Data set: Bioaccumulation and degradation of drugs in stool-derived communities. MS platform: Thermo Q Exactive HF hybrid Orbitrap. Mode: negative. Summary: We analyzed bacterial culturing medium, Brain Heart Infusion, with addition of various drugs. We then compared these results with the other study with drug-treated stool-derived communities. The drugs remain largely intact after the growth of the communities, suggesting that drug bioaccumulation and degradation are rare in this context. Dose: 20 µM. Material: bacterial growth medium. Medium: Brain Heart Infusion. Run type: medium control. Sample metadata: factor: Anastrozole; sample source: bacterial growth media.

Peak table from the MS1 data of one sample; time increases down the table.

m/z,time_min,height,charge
383.132,1.74,4.9e5,-
408.116,1.74,3.9e5,-
167.082,1.74,3.8e5,-
300.157,1.74,3.7e5,-
139.050,1.74,3.6e5,-
273.146,1.74,3.1e5,-
134.019,1.74,2.9e5,-
426.244,1.74,2.5e5,-
146.045,1.74,2.4e5,-
413.168,1.74,2.3e5,-
352.048,1.74,1.7e5,-
116.544,1.74,1.5e5,-
128.071,1.74,1.5e5,-
80.964,1.74,1.5e5,-
212.069,1.74,1.4e5,-
246.044,1.74,1.4e5,-
541.173,1.75,1.3e6,1
188.002,1.75,1.0e6,-
329.135,1.75,7.3e5,1
298.997,1.75,5.8e5,-
401.151,1.75,4.8e5,-
350.051,1.75,4.0e5,-
540.177,1.75,3.1e5,-
421.135,1.75,2.6e5,-
364.067,1.75,2.5e5,-
453.072,1.75,2.3e5,-
116.542,1.75,1.9e5,-
433.134,1.75,1.8e5,-
313.199,1.75,1.8e5,-
78.274,1.75,1.5e5,-
286.141,1.75,1.5e5,-
425.143,1.75,1.4e5,-
249.055,1.75,1.5e6,-
321.109,1.75,8.1e5,-
366.014,1.75,6.7e5,-
474.094,1.75,4.2e5,-
134.076,1.75,2.6e5,-
282.091,1.75,1.8e5,-
190.072,1.75,1.8e5,-
617.230,1.75,1.8e5,-
132.029,1.75,1.6e5,-
425.241,1.76,1.1e6,-
291.099,1.76,9.3e5,-
116.928,1.76,6.8e5,-
358.145,1.76,3.4e5,-
173.926,1.76,1.7e5,-
279.059,1.76,1.6e5,-
385.173,1.76,1.5e5,-
299.125,1.76,1.5e5,-
116.034,1.77,7.5e5,-
362.092,1.77,4.1e5,-
526.227,1.77,3.6e5,-
412.020,1.77,3.1e5,1
595.284,1.77,1.7e5,-
235.082,1.77,1.7e5,-
202.018,1.77,1.7e5,-
187.018,1.77,1.7e5,-
398.103,1.77,1.6e5,-
174.022,1.77,1.6e5,-
175.024,1.77,1.5e5,-
373.123,1.77,1.5e5,-
404.088,1.77,1.3e5,-
255.026,1.77,1.3e5,-
75.008,1.77,9.7e5,-
328.188,1.77,9.2e5,1
428.143,1.77,2.8e5,-
362.194,1.77,1.3e5,-
290.115,1.78,6.6e5,1
94.994,1.78,6.0e5,-
356.121,1.78,4.9e5,-
336.121,1.78,2.8e5,-
386.132,1.78,2.7e5,-
405.115,1.78,2.0e5,-
348.178,1.79,3.8e5,-
360.178,1.79,2.1e5,-
141.019,1.79,1.7e5,-
453.211,1.79,1.5e5,-
369.140,1.79,1.5e5,-
146.938,1.80,1.2e6,-
319.078,1.80,5.7e5,1
162.041,1.80,4.3e5,-
338.110,1.80,2.1e5,-
311.098,1.80,1.4e5,-
188.933,1.80,1.3e5,-
294.028,1.80,2.2e5,-
204.051,1.80,2.1e5,-
184.074,1.80,1.9e5,-
114.019,1.80,1.8e5,-
282.156,1.80,1.6e5,-
404.183,1.80,1.4e5,-
186.113,1.81,9.3e5,1
250.057,1.81,2.8e5,-
262.091,1.81,1.3e5,-
165.078,1.82,5.7e5,1
224.114,1.82,5.4e5,-
309.101,1.82,2.5e5,-
350.143,1.82,2.5e5,-
280.067,1.82,1.8e5,-
241.083,1.82,5.2e5,-
312.167,1.82,1.8e5,-
254.125,1.82,1.8e5,-
142.995,1.82,1.4e5,-
143.045,1.83,1.0e6,1
245.078,1.83,5.8e5,1
169.061,1.83,2.0e5,-
212.104,1.83,1.3e5,-
184.061,1.84,5.5e5,1
174.933,1.84,2.4e5,-
313.114,1.85,4.0e5,-
298.055,1.85,1.6e5,-
255.072,1.85,5.0e5,1
99.044,1.85,4.2e5,-
245.114,1.85,2.6e5,-
261.088,1.85,2.5e5,-
197.056,1.85,1.9e5,-
341.108,1.85,1.4e5,-
119.034,1.86,7.5e5,-
745.358,1.86,7.0e5,1
215.049,1.86,3.2e5,-
200.056,1.86,3.1e5,-
131.034,1.86,1.4e5,-
191.997,1.86,1.4e5,-
494.201,1.86,1.3e5,-
508.278,1.86,1.3e5,-
101.024,1.87,7.9e5,-
275.039,1.87,3.2e5,-
209.104,1.87,1.9e5,-
485.262,1.87,1.8e5,-
154.062,1.87,1.4e5,-
101.004,1.87,1.4e5,-
338.172,1.88,1.5e6,1
600.250,1.88,1.3e6,1
389.157,1.88,5.2e5,1
229.119,1.88,4.3e5,1
375.152,1.88,3.1e5,-
455.167,1.88,1.5e5,-
191.001,1.89,1.0e6,-
164.057,1.89,6.0e5,-
348.133,1.89,3.1e5,-
376.224,1.89,1.5e5,-
152.057,1.89,1.5e6,1
356.256,1.89,1.1e6,1
124.062,1.89,7.1e5,-
426.150,1.89,5.5e5,1
551.215,1.89,4.8e5,1
209.049,1.89,4.7e5,-
389.097,1.89,4.6e5,1
519.210,1.89,3.9e5,1
419.113,1.89,1.8e5,-
336.120,1.90,1.1e6,1
231.044,1.90,9.5e5,1
518.226,1.90,5.3e5,1
588.269,1.90,4.9e5,1
373.034,1.90,3.4e5,-
584.367,1.90,2.4e5,1
514.198,1.90,2.0e5,-
370.199,1.90,1.6e5,-
303.120,1.90,1.5e5,-
470.249,1.90,1.4e5,-
427.137,1.91,6.0e5,1
441.199,1.91,3.0e5,1
459.156,1.91,1.7e5,-
458.223,1.91,1.4e5,-
271.145,1.92,4.9e5,-
311.065,1.92,3.8e5,-
82.953,1.92,3.7e5,-
566.284,1.92,3.0e5,1
100.003,1.92,2.6e5,-
416.204,1.92,2.0e5,-
351.094,1.92,2.0e5,-
273.109,1.92,1.5e5,-
84.950,1.92,1.4e5,-
313.032,1.92,1.4e5,-
363.029,1.92,1.4e5,-
265.019,1.92,1.2e6,-
263.081,1.92,1.1e6,1
361.162,1.92,8.5e5,1
152.023,1.92,7.7e5,-
228.101,1.92,6.7e5,-
429.145,1.92,6.0e5,1
172.097,1.92,5.7e5,-
353.068,1.92,4.9e5,-
132.056,1.92,4.1e5,-
211.028,1.92,3.7e5,-
303.060,1.92,3.4e5,-
175.024,1.92,3.3e5,-
108.019,1.92,2.9e5,-
285.084,1.92,2.8e5,-
113.803,1.92,2.6e5,-
265.065,1.92,2.4e5,-
113.806,1.92,2.3e5,-
505.267,1.92,2.1e5,-
228.068,1.92,2.0e5,-
226.145,1.92,1.9e5,-
271.111,1.92,1.9e5,-
228.042,1.92,1.6e5,-
325.081,1.92,1.5e5,-
590.226,1.92,1.3e5,-
373.103,1.92,1.3e5,-
201.034,1.93,1.5e6,1
